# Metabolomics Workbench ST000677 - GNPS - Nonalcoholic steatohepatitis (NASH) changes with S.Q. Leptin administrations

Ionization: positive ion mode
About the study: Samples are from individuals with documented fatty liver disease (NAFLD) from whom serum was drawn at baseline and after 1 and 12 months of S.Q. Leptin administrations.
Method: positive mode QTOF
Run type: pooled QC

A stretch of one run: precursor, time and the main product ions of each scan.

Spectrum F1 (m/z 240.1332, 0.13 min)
240.134  999, 127.086  546, 180.978  374, 223.113  285, 85.040  265,
158.010  145, 223.156  144, 164.075  138, 149.021  130, 195.122  97,
138.967  87, 115.016  72, 177.052  72, 98.975  71, 89.061  63,
198.120  63, 157.973  59, 73.034  57

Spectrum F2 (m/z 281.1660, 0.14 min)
151.027  999, 150.026  799, 149.023  611, 281.166  322, 207.091  208,
206.091  68, 205.084  45, 121.028  44, 122.031  34, 123.033  28

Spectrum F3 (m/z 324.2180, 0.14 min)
324.217  999, 149.023  608, 279.157  552, 205.084  250, 307.173  38,
279.098  26, 113.058  15, 279.083  12

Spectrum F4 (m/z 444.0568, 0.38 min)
427.293  999, 114.891  939, 361.970  777, 278.901  677, 279.896  618,
251.168  564, 112.894  547, 279.955  491, 136.937  485, 278.950  437,
233.154  375, 360.964  358, 182.052  339, 280.091  315, 166.948  271,
362.115  239, 147.101  229, 129.090  226

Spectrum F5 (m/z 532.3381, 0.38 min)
284.970  999, 449.984  837, 285.974  791, 112.895  606, 294.872  605,
434.834  559, 292.878  508, 202.970  494, 114.891  463, 450.806  424,
270.829  403, 515.342  365, 270.001  358, 367.979  301, 269.001  272,
276.902  265, 286.971  244, 203.972  214

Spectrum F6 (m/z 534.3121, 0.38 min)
294.871  999, 114.892  797, 112.895  769, 272.829  731, 278.899  683,
436.836  534, 276.903  480, 292.879  427, 451.984  404, 270.829  396,
268.837  394, 296.867  349, 136.940  306, 449.230  269, 287.981  263,
320.720  252, 284.966  250, 376.933  246

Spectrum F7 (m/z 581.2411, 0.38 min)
482.921  999, 318.919  692, 136.939  380, 218.942  361, 302.946  347,
300.944  334, 316.920  299, 220.939  297, 138.938  296, 498.875  281,
400.923  267, 480.925  254, 236.914  187, 283.106  177, 276.901  151,
295.108  145, 112.895  128, 319.016  120

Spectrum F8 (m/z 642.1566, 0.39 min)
642.158  999, 606.239  580, 292.874  481, 294.876  403, 136.939  401,
472.852  280, 234.916  263, 112.894  217, 218.944  217, 316.917  203,
332.893  199, 450.801  172, 236.914  166, 114.891  155, 543.907  147,
593.275  142, 582.221  141, 276.902  127

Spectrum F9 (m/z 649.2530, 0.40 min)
649.261  999, 550.918  235, 292.876  201, 316.920  159, 550.780  144,
294.874  136, 136.940  126, 589.298  123, 234.918  115, 300.944  101,
218.943  99, 112.895  97, 394.986  77, 332.895  75, 551.335  70,
114.894  67, 299.139  67, 631.248  67

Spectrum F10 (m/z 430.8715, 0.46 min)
332.894  999, 234.918  979, 136.940  764, 430.873  221, 333.121  22

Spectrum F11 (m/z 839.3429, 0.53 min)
453.167  999, 425.136  493, 839.340  141

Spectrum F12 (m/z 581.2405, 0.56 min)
581.237  999, 283.106  303, 295.107  157, 537.253  85, 253.098  77,
241.095  54, 572.399  52, 522.224  44, 463.206  40, 508.220  33,
145.122  26, 563.216  25, 297.118  24, 159.138  22, 453.174  18,
572.909  17, 133.085  15, 293.210  15

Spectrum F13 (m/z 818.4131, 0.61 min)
415.211  999, 432.238  554, 818.410  317, 387.179  277, 404.207  172,
119.085  94, 281.137  49

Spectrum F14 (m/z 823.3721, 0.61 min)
437.193  999, 823.366  404, 409.159  262, 453.167  22

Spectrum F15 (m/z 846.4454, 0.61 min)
415.210  999, 432.237  588, 846.441  223, 119.085  140, 281.138  126,
135.080  51, 397.201  42, 295.117  40

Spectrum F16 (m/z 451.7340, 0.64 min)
435.323  999, 435.173  738, 433.335  588, 203.156  415, 149.129  203,
131.108  191, 229.000  189, 417.340  170, 416.314  170, 397.311  166,
398.317  125, 443.285  88, 370.334  80, 183.043  56, 89.059  39

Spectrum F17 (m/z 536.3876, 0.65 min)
454.170  999, 536.387  887, 527.874  201, 159.136  61, 438.189  59,
133.085  51, 453.153  51, 59.051  39, 145.119  37, 453.180  35,
89.061  33, 519.182  32, 281.049  29, 177.108  25, 518.324  25,
249.164  25, 189.146  23, 203.160  22

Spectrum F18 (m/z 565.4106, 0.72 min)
565.409  999, 556.899  136, 159.136  31, 89.060  22, 557.403  21,
145.120  20, 133.086  18, 203.160  17, 147.101  17, 527.093  16,
189.147  15, 59.052  15, 205.144  15, 547.365  13, 261.205  13,
131.106  12, 349.252  12, 461.182  11

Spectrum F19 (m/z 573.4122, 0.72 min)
573.417  999, 513.178  580, 453.160  119, 556.416  58, 564.893  55,
159.137  29, 379.105  26, 203.165  21, 89.061  19, 145.121  17,
133.085  17, 59.052  13, 319.085  13, 514.190  12

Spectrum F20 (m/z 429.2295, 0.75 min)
429.230  999, 119.086  397, 133.099  385, 313.121  266, 369.180  262,
133.064  87, 309.160  79, 376.290  56, 149.096  55, 257.058  41,
411.295  39, 412.314  26, 313.145  26, 175.014  26, 369.037  25,
208.178  23, 312.269  23, 59.062  21

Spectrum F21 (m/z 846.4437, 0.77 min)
415.212  999, 432.239  327, 846.444  158, 119.086  102, 281.139  86,
135.081  31, 397.199  26, 295.118  21

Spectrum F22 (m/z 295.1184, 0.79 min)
133.063  999, 295.119  670, 277.213  300, 105.071  123, 278.189  66,
253.129  63, 221.111  59, 222.124  55, 249.213  51, 133.101  50,
277.111  42, 151.075  38, 278.172  38, 205.083  36, 161.135  36,
249.225  36, 162.103  32, 127.037  29

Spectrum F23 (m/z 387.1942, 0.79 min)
387.191  999, 331.130  858, 370.185  265, 175.015  250, 314.122  179,
275.069  87, 313.118  62, 231.077  49, 227.046  31, 83.049  26,
105.069  21

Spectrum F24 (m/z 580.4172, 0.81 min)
580.412  999, 571.900  113, 159.137  37, 133.084  26, 301.145  24,
89.061  22, 59.051  20, 203.163  19, 145.121  18, 302.143  18,
305.233  17, 191.126  16, 88.114  15, 572.398  15, 476.154  14,
147.102  14, 520.205  14, 578.572  14

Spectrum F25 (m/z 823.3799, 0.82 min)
437.193  999, 823.378  600, 409.171  260, 455.169  22

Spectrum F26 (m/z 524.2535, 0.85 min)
451.164  999, 524.256  215, 395.102  137, 331.132  99, 507.227  78,
387.193  72, 433.153  71, 377.090  39

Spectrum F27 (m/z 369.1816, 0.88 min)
313.122  999, 369.182  837, 83.050  107, 257.059  97, 175.017  75,
173.098  72, 133.066  45, 147.117  29, 145.107  28, 227.050  23

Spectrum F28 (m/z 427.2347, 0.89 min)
427.233  999, 59.062  193, 410.316  71, 391.319  41, 119.087  37,
363.317  27, 418.314  17, 409.291  13, 409.332  13, 284.187  13,
410.296  11, 410.349  11, 418.796  9, 367.188  8, 273.242  7,
262.968  7, 103.082  7, 373.311  6

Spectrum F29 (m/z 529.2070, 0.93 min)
473.147  999, 529.209  441, 409.177  155, 512.393  55

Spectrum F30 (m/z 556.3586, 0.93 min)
556.365  999, 521.414  319, 539.423  130, 503.397  65, 119.084  60,
100.114  60, 263.125  52, 347.283  46, 327.197  45, 538.406  42,
520.316  41, 483.195  40, 439.239  32, 230.244  31, 485.388  30,
347.305  30, 539.381  28, 278.190  27
